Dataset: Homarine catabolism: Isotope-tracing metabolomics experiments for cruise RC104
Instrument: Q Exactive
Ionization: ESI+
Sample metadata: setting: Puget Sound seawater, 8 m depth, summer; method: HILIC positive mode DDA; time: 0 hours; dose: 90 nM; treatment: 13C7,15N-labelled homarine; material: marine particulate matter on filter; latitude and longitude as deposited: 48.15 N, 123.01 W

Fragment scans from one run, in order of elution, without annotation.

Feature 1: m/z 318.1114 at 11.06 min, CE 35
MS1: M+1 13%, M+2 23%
318.112; 19 / 313.106; 100 / 295.096; 69 / 290.090; 72 / 288.075; 15
286.059; 5 / 272.080; 18 / 272.044; 14 / 270.064; 18 / 268.049; 8
254.033; 19 / 248.044; 45 / 230.034; 12 / 219.089; 12 / 219.017; 5
201.007; 7 / 100.878; 4 / 84.017; 4

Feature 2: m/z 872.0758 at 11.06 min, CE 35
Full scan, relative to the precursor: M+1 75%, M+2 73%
800.428; 42 / 714.812; 41 / 514.207; 38 / 386.915; 41 / 338.050; 100
285.048; 64 / 221.080; 37 / 179.040; 44 / 177.043; 69 / 72.977; 37
63.960; 38

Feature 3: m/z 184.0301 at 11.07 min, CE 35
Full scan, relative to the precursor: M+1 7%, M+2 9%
161.014; 19 / 143.004; 10 / 137.998; 100 / 119.988; 64 / 101.977; 6
60.951; 6

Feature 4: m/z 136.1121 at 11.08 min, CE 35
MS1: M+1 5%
136.112; 100 / 121.089; 2

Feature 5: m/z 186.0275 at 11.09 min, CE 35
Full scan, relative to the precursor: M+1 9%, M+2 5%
163.019; 4 / 163.011; 26 / 145.001; 13 / 139.996; 100 / 138.999; 3
121.985; 49 / 116.107; 4 / 62.949; 7

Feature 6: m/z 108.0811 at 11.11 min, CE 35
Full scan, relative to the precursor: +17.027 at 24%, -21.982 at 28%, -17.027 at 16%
108.081; 100 / 70.066; 5

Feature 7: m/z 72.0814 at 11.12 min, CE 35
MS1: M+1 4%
72.081; 100 / 57.058; 5 / 55.055; 17

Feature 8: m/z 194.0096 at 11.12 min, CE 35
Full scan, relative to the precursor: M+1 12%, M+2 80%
149.059; 9 / 141.022; 10 / 135.044; 92 / 123.011; 35 / 117.964; 9
108.039; 8 / 75.027; 15 / 74.032; 10 / 72.081; 100 / 71.074; 11
58.066; 25 / 56.966; 10

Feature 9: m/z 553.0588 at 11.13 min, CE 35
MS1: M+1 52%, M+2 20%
547.573; 83 / 539.721; 80 / 497.991; 80 / 321.365; 100 / 306.065; 88
248.018; 75 / 230.111; 73 / 198.945; 96 / 127.142; 93 / 91.906; 80
68.050; 82

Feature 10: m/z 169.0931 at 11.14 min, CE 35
169.093; 19 / 164.021; 4 / 151.978; 16 / 151.083; 16 / 145.028; 4
133.968; 8 / 124.006; 100 / 122.085; 33 / 120.033; 4 / 105.996; 9
104.074; 44 / 74.932; 24

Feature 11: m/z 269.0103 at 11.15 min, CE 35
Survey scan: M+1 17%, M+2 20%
258.870; 20 / 240.860; 37 / 240.847; 10 / 214.988; 100 / 199.042; 18
176.026; 47 / 174.999; 8 / 158.015; 12 / 153.010; 17 / 134.999; 15
127.085; 10 / 78.917; 8 / 63.931; 9 / 50.983; 9

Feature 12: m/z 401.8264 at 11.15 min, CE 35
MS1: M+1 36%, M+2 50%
333.247; 85 / 307.374; 100 / 292.052; 97 / 226.942; 98 / 224.165; 83
222.197; 93 / 128.943; 92 / 63.068; 93

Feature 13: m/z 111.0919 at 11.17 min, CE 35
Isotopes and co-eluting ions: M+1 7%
111.092; 100 / 70.066; 17

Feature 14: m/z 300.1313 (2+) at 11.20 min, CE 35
342.165; 1 / 333.129; 3 / 300.131; 100 / 292.619; 3 / 285.144; 3
278.100; 12 / 277.129; 2 / 271.128; 1 / 270.625; 4 / 270.121; 1
268.105; 1 / 261.115; 4 / 256.607; 1 / 256.105; 10 / 255.114; 1
255.098; 6 / 254.107; 2 / 252.110; 1 / 248.612; 2 / 245.102; 1
233.103; 1 / 231.105; 1

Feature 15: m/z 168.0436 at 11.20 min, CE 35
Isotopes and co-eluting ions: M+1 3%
168.044; 14 / 163.038; 35 / 163.020; 21 / 145.028; 100 / 145.010; 19
144.031; 4 / 143.049; 7 / 140.022; 17 / 140.004; 8 / 125.038; 5
122.012; 32 / 121.994; 5 / 120.033; 67 / 102.022; 85 / 101.026; 3
84.012; 8

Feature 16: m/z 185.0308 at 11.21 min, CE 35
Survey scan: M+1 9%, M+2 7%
185.032; 4 / 180.020; 8 / 162.015; 24 / 161.014; 13 / 157.004; 17
144.004; 10 / 143.004; 4 / 138.999; 100 / 137.998; 63 / 120.988; 57
119.988; 31 / 102.978; 5 / 101.977; 3 / 61.952; 8 / 60.951; 4

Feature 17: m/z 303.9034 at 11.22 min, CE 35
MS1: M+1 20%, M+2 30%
257.981; 55 / 256.262; 51 / 113.060; 100

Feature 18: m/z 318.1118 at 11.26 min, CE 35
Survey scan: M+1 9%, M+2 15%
318.112; 19 / 313.106; 100 / 312.920; 4 / 307.920; 6 / 295.096; 70
293.080; 5 / 290.090; 78 / 288.075; 21 / 277.085; 3 / 272.079; 17
272.044; 18 / 271.945; 8 / 270.065; 19 / 268.049; 10 / 254.033; 26
248.044; 45 / 230.033; 16 / 219.018; 11 / 215.090; 22 / 201.007; 5
146.066; 4 / 104.107; 9

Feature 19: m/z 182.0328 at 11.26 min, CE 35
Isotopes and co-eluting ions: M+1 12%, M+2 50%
177.026; 11 / 159.017; 24 / 154.010; 19 / 153.009; 4 / 141.006; 10
136.001; 100 / 134.999; 5 / 117.991; 79 / 99.980; 12 / 99.971; 5
58.954; 6

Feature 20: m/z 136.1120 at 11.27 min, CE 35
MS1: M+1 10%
136.112; 100 / 121.089; 3

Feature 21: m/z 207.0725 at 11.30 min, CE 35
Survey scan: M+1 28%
190.898; 10 / 184.013; 24 / 166.046; 15 / 161.041; 35 / 156.933; 9
143.030; 100 / 126.903; 10 / 120.015; 12 / 118.035; 24 / 100.025; 35
88.883; 9 / 60.082; 11

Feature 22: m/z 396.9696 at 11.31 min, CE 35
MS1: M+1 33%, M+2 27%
338.914; 10 / 329.909; 10 / 320.746; 10 / 316.960; 10 / 274.959; 11
239.022; 20 / 234.015; 21 / 216.005; 44 / 214.869; 100 / 211.000; 30
192.989; 53 / 123.141; 10 / 59.061; 9 / 55.975; 8

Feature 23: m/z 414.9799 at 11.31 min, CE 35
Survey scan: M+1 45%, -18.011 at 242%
274.997; 25 / 254.976; 19 / 251.980; 100 / 250.980; 18 / 233.970; 29
222.981; 19 / 119.086; 59 / 59.075; 15 / 58.956; 17

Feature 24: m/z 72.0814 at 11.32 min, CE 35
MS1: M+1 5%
72.081; 100 / 57.058; 7 / 55.055; 19

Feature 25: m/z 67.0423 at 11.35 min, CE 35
64.258; 97 / 63.330; 92 / 62.882; 100 / 61.762; 80 / 61.388; 84
59.410; 92 / 59.408; 76 / 59.061; 80 / 50.280; 97

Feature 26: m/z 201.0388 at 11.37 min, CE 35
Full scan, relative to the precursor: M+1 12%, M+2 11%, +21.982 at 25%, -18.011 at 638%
201.039; 18 / 196.012; 20 / 195.988; 62 / 183.028; 10 / 178.023; 100
178.004; 19 / 177.986; 13 / 177.978; 27 / 176.025; 12 / 172.996; 14
172.980; 11 / 172.973; 72 / 160.012; 65 / 158.014; 9 / 157.813; 8
155.007; 61 / 154.999; 9 / 154.970; 41 / 154.962; 35 / 153.009; 21
136.996; 57 / 136.959; 16

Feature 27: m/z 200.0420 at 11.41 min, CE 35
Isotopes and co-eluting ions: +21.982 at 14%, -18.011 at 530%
200.042; 7 / 194.986; 65 / 185.092; 21 / 182.032; 8 / 177.026; 100
176.981; 8 / 176.025; 8 / 171.976; 14 / 159.016; 58 / 154.010; 78
153.975; 9 / 153.966; 9 / 153.009; 15 / 152.974; 18 / 150.976; 12
136.000; 64 / 134.999; 11 / 134.963; 14 / 132.966; 12 / 113.107; 9
94.939; 7 / 76.929; 12

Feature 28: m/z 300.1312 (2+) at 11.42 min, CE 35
578.259; 4 / 326.997; 4 / 300.131; 100 / 294.956; 11 / 278.099; 10
276.957; 8 / 271.967; 9 / 270.121; 3 / 268.955; 10 / 261.116; 6
256.105; 7 / 255.097; 5 / 250.979; 8 / 250.945; 6 / 197.296; 4
119.327; 3 / 109.445; 5 / 64.389; 3 / 61.821; 3 / 58.870; 4

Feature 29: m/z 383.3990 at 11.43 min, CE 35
308.935; 68 / 290.974; 35 / 289.928; 44 / 284.685; 30 / 272.916; 42
266.958; 100 / 248.946; 48 / 193.134; 56 / 187.128; 26 / 134.951; 30
131.950; 29 / 127.046; 35 / 114.052; 28 / 111.859; 26 / 108.021; 26
65.063; 27

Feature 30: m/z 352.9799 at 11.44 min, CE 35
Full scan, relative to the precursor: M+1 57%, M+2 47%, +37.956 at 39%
239.021; 36 / 234.016; 65 / 222.245; 13 / 222.235; 14 / 216.005; 90
211.000; 93 / 192.989; 100 / 153.972; 10 / 139.040; 10 / 126.089; 10

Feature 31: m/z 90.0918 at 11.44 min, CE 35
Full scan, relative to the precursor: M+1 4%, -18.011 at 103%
90.092; 37 / 73.066; 100 / 72.082; 16 / 55.055; 39

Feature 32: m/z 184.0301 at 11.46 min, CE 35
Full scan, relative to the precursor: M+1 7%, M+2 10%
184.030; 4 / 179.024; 26 / 178.022; 6 / 161.040; 8 / 161.029; 11
161.014; 27 / 160.012; 4 / 156.008; 50 / 155.007; 19 / 154.010; 3
143.019; 6 / 143.004; 8 / 137.998; 100 / 136.996; 13 / 135.062; 4
125.000; 10 / 119.988; 35 / 119.019; 5 / 118.035; 4 / 117.051; 5
86.097; 14 / 60.951; 3

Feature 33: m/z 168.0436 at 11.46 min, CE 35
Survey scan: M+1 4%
168.044; 15 / 163.038; 36 / 163.020; 20 / 151.123; 3 / 145.028; 100
145.010; 21 / 143.048; 7 / 140.022; 17 / 140.004; 8 / 125.038; 7
122.012; 32 / 121.994; 9 / 120.033; 69 / 104.002; 3 / 102.022; 81
84.012; 7

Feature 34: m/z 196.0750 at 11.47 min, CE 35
191.070; 6 / 190.969; 20 / 190.956; 23 / 177.161; 4 / 173.059; 10
172.959; 100 / 168.987; 5 / 154.948; 19 / 150.976; 18 / 150.043; 5
140.082; 5 / 132.966; 7 / 132.033; 19 / 120.033; 4 / 113.906; 4
102.022; 4 / 79.022; 6 / 72.081; 7 / 58.022; 3 / 56.046; 4

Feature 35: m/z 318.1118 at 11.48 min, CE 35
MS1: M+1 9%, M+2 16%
318.112; 18 / 313.106; 100 / 295.096; 68 / 290.090; 76 / 288.075; 17
286.059; 4 / 272.080; 18 / 272.044; 14 / 270.064; 18 / 268.049; 10
254.033; 24 / 248.044; 45 / 230.033; 12 / 219.017; 9 / 201.007; 5
146.066; 3

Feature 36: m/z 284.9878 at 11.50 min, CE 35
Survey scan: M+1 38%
245.114; 100 / 240.143; 50 / 227.029; 55 / 218.003; 52 / 215.138; 47
197.093; 50 / 192.989; 53 / 187.005; 47 / 61.913; 52

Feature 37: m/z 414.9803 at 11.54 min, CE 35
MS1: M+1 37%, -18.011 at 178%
391.927; 27 / 301.976; 30 / 292.958; 20 / 274.996; 31 / 254.976; 36
251.981; 91 / 233.970; 39 / 214.262; 100 / 214.248; 96 / 207.873; 16
204.063; 16 / 144.841; 17 / 119.086; 64 / 115.874; 16 / 101.115; 14
77.995; 15 / 77.058; 15 / 63.996; 14

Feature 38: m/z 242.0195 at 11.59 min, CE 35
242.020; 9 / 237.014; 37 / 236.994; 4 / 236.013; 4 / 219.004; 53
218.966; 25 / 218.003; 5 / 216.002; 3 / 214.047; 46 / 213.998; 94
213.977; 6 / 212.997; 16 / 212.001; 5 / 210.964; 6 / 195.988; 100
195.962; 4 / 194.987; 22 / 193.991; 4 / 192.990; 3 / 172.116; 4
168.079; 12

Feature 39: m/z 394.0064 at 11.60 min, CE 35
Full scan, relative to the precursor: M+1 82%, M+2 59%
323.112; 21 / 274.960; 83 / 271.074; 19 / 264.176; 19 / 218.777; 100
216.005; 29 / 192.990; 36 / 154.026; 21 / 128.898; 20 / 123.947; 19

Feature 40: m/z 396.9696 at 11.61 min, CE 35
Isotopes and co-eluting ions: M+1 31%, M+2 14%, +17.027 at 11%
338.318; 21 / 329.908; 21 / 301.975; 43 / 274.960; 28 / 239.021; 40
234.016; 81 / 216.790; 19 / 216.005; 100 / 211.000; 97 / 200.089; 19
192.990; 94 / 177.064; 19 / 126.069; 19 / 93.053; 22 / 64.024; 19
52.058; 19

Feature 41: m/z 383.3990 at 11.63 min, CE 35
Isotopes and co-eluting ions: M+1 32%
308.936; 55 / 300.093; 25 / 290.924; 49 / 289.974; 34 / 289.927; 29
276.143; 23 / 266.957; 100 / 266.751; 25 / 266.000; 24 / 248.946; 28
193.134; 35 / 79.883; 22 / 78.935; 21

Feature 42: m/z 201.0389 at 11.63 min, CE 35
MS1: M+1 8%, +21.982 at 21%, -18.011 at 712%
201.039; 7 / 196.012; 26 / 195.988; 39 / 183.029; 10 / 178.023; 100
178.004; 23 / 177.986; 10 / 177.978; 15 / 176.025; 15 / 172.996; 14
172.980; 14 / 172.973; 32 / 160.012; 61 / 158.803; 7 / 158.015; 9
155.007; 71 / 154.969; 56 / 154.963; 13 / 153.010; 16 / 136.996; 55
136.959; 22 / 78.955; 7

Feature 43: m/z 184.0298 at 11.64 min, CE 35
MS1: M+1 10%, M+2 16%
184.030; 5 / 179.051; 3 / 179.024; 31 / 178.023; 7 / 161.041; 8
161.014; 32 / 160.013; 4 / 156.008; 60 / 155.007; 22 / 154.010; 5
143.004; 6 / 137.998; 100 / 136.996; 18 / 136.045; 5 / 136.000; 4
135.061; 4 / 125.000; 3 / 119.988; 35 / 118.035; 4 / 117.051; 6
110.084; 3 / 86.097; 4

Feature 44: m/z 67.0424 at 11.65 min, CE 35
67.042; 100 / 64.922; 84 / 62.207; 91 / 56.567; 92 / 54.856; 93

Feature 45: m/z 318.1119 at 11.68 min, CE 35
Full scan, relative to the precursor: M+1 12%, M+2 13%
318.112; 14 / 313.107; 100 / 295.096; 73 / 290.091; 73 / 288.075; 17
286.059; 5 / 272.080; 16 / 272.044; 16 / 270.064; 18 / 268.049; 10
254.033; 25 / 248.044; 46 / 230.033; 16 / 219.017; 10 / 201.007; 7
146.066; 3

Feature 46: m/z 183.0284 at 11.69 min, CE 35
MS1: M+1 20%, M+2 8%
183.028; 4 / 178.023; 52 / 166.134; 4 / 160.012; 32 / 155.007; 100
154.010; 5 / 153.010; 3 / 136.996; 87 / 136.000; 5 / 118.986; 4
110.072; 7

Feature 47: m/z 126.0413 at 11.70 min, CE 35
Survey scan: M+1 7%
126.041; 11 / 121.036; 87 / 121.031; 13 / 121.015; 73 / 120.033; 97
119.036; 48 / 108.012; 32 / 104.002; 10 / 103.026; 93 / 103.019; 12
102.022; 100 / 101.025; 73 / 101.022; 13 / 100.974; 9 / 100.025; 12
85.052; 12 / 84.960; 14 / 84.927; 9 / 84.012; 12

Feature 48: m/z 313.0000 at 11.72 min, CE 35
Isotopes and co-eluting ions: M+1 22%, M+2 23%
307.938; 24 / 289.927; 29 / 277.184; 10 / 254.237; 11 / 217.067; 51
217.054; 21 / 199.042; 33 / 196.985; 16 / 181.031; 22 / 176.025; 100
158.015; 78 / 153.009; 36 / 149.023; 19 / 134.999; 39 / 123.082; 10
118.909; 10 / 91.055; 42 / 79.080; 10 / 56.086; 9

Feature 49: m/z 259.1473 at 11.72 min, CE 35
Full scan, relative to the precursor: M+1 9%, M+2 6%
253.979; 7 / 235.992; 85 / 220.885; 15 / 217.159; 7 / 212.976; 100
194.966; 7 / 185.077; 7 / 125.000; 13 / 105.111; 56 / 104.107; 28
102.891; 5 / 99.022; 5 / 87.100; 8 / 86.001; 4 / 62.910; 5
58.081; 4

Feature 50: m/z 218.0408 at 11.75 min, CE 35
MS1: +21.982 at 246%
212.997; 100 / 212.975; 22 / 212.961; 19 / 200.143; 18 / 195.232; 17
194.986; 98 / 167.205; 14 / 110.881; 16 / 95.049; 16 / 55.052; 16

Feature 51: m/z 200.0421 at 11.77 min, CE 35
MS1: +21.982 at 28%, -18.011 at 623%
200.043; 11 / 194.987; 91 / 192.989; 10 / 177.026; 100 / 176.025; 10
173.993; 14 / 171.976; 15 / 170.984; 8 / 170.976; 9 / 161.823; 7
159.016; 56 / 158.015; 9 / 154.010; 84 / 153.010; 11 / 152.974; 21
150.976; 22 / 136.000; 64 / 134.999; 13 / 134.964; 10 / 132.991; 10
132.966; 8 / 127.032; 9

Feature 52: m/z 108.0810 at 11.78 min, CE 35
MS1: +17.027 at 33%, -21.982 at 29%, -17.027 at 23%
108.081; 100 / 72.069; 2 / 69.096; 1 / 54.916; 1

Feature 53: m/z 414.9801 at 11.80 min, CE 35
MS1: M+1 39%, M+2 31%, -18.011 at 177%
391.931; 33 / 368.452; 18 / 307.211; 17 / 274.996; 38 / 257.009; 21
254.975; 19 / 251.981; 100 / 250.980; 21 / 233.969; 27 / 181.166; 15
173.895; 18 / 170.797; 16 / 133.963; 17 / 119.086; 61 / 113.008; 17

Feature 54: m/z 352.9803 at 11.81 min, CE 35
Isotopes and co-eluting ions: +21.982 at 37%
346.890; 7 / 257.031; 10 / 242.963; 8 / 239.021; 32 / 234.016; 58
217.858; 8 / 216.005; 74 / 211.000; 69 / 192.989; 100 / 182.100; 9
123.148; 8 / 110.040; 7 / 96.922; 8 / 78.899; 8 / 78.885; 9
63.894; 8

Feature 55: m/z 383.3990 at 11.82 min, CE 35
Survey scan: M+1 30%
356.917; 28 / 308.936; 73 / 307.938; 38 / 290.924; 60 / 289.928; 35
267.959; 66 / 266.958; 100 / 248.947; 46 / 226.965; 30 / 193.134; 48
177.910; 29 / 147.112; 22 / 146.124; 25

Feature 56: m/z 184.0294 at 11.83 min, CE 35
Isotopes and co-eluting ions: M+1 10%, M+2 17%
184.029; 6 / 179.051; 4 / 179.024; 36 / 178.023; 8 / 161.041; 11
161.014; 34 / 160.012; 5 / 156.008; 66 / 155.007; 27 / 143.003; 6
137.998; 100 / 136.996; 19 / 136.046; 6 / 136.000; 3 / 135.062; 6
119.988; 31 / 118.035; 6 / 117.051; 8 / 110.084; 4 / 60.951; 3

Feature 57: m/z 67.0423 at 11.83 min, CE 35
67.042; 100 / 60.577; 83

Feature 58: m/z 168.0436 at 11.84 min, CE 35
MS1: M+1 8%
168.044; 13 / 163.038; 37 / 163.020; 21 / 145.028; 100 / 145.010; 16
143.049; 6 / 140.022; 16 / 140.004; 8 / 125.038; 7 / 122.012; 35
121.994; 6 / 120.033; 64 / 102.022; 81 / 100.025; 4 / 84.012; 6
78.022; 4

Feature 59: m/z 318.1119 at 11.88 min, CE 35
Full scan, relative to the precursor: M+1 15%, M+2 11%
318.112; 20 / 313.106; 100 / 295.096; 82 / 290.090; 87 / 288.075; 19
286.059; 6 / 277.086; 3 / 272.080; 20 / 272.043; 15 / 270.064; 20
268.048; 8 / 254.033; 27 / 248.044; 46 / 230.033; 12 / 219.017; 9
201.007; 7 / 146.066; 3 / 128.056; 3

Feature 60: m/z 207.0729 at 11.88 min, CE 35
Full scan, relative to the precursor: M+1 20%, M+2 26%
198.971; 16 / 181.987; 12 / 166.982; 13 / 166.046; 16 / 161.041; 32
143.030; 100 / 141.051; 15 / 102.001; 12 / 100.025; 50

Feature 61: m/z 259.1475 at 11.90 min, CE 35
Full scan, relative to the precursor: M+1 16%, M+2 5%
235.992; 81 / 221.281; 18 / 217.159; 9 / 212.976; 100 / 212.963; 13
209.968; 8 / 203.180; 7 / 182.204; 5 / 147.860; 5 / 124.122; 6
113.027; 6 / 109.877; 5 / 97.029; 7

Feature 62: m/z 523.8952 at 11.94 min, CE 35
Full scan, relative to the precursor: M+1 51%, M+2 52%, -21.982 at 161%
487.331; 27 / 434.419; 26 / 395.958; 24 / 386.009; 29 / 298.940; 39
281.728; 25 / 272.962; 100 / 219.202; 23 / 136.062; 27 / 92.857; 23
76.102; 26 / 75.891; 25 / 64.940; 23

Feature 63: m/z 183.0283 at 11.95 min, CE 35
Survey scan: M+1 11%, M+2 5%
183.028; 4 / 178.023; 51 / 166.134; 4 / 160.012; 33 / 155.007; 100
154.010; 4 / 136.996; 83 / 136.000; 5 / 118.986; 4 / 110.072; 5
